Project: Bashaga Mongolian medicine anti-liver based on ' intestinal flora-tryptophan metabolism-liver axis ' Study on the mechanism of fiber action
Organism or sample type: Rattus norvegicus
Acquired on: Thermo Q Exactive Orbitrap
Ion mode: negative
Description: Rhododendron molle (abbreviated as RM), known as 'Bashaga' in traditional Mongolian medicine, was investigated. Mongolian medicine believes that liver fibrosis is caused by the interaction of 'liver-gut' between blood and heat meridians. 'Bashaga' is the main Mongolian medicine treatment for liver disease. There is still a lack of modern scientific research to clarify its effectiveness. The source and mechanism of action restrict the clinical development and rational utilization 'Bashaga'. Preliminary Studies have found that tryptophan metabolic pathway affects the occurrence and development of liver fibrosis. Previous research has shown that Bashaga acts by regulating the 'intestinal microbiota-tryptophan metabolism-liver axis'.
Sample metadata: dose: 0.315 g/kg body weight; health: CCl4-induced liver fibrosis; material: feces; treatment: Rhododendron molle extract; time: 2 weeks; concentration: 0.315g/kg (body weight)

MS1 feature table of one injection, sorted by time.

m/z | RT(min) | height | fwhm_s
439.1399 | 10.26 | 1.9e5 | 9
424.1924 | 10.26 | 1.8e5 | 11
382.2958 | 10.26 | 1.5e5 | 9
475.1898 | 10.26 | 1.5e5 | 13
412.1567 | 10.26 | 1.5e5 | 13
422.2271 | 10.26 | 1.5e5 | 13
372.2577 | 10.26 | 1.4e5 | 9
447.3477 | 10.26 | 1.4e5 | 11
225.2217 | 10.26 | 1.4e5 | 15
609.4718 | 10.26 | 1.0e5 | 22
685.3787 | 10.26 | 8.5e4 | 15
347.2587 | 10.26 | 8.5e4 | 11
629.4385 | 10.26 | 7.6e4 | 17
309.1891 | 10.26 | 5.7e4 | 13
487.3425 | 10.26 | 5.1e4 | 9
118.9255 | 10.30 | 3.6e5 | 24
457.3321 | 10.30 | 2.5e5 | 7
370.2208 | 10.30 | 2.2e5 | 9
453.1944 | 10.30 | 1.5e5 | 9
473.2903 | 10.30 | 1.5e5 | 13
421.2181 | 10.30 | 1.5e5 | 7
340.1706 | 10.30 | 1.2e5 | 7
459.3478 | 10.30 | 1.1e5 | 24
368.1657 | 10.30 | 8.5e4 | 7
157.9301 | 10.30 | 5.9e4 | 11
732.3803 | 10.30 | 5.0e4 | 7
762.5323 | 10.30 | 4.5e4 | 17
190.0137 | 10.30 | 3.3e4 | 22
623.4155 | 10.33 | 5.5e5 | 11
473.3268 | 10.33 | 4.6e5 | 9
465.3038 | 10.33 | 4.2e5 | 190
716.3930 | 10.33 | 1.5e5 | 9
214.8586 | 10.33 | 7.3e4 | 39
225.1490 | 10.33 | 4.3e4 | 37
493.3342 | 10.33 | 4.1e4 | 19
461.3635 | 10.37 | 1.2e5 | 11
415.3216 | 10.37 | 1.1e5 | 11
257.8462 | 10.37 | 7.0e4 | 37
115.9233 | 10.37 | 6.3e4 | 56
265.0564 | 10.37 | 5.0e4 | 24
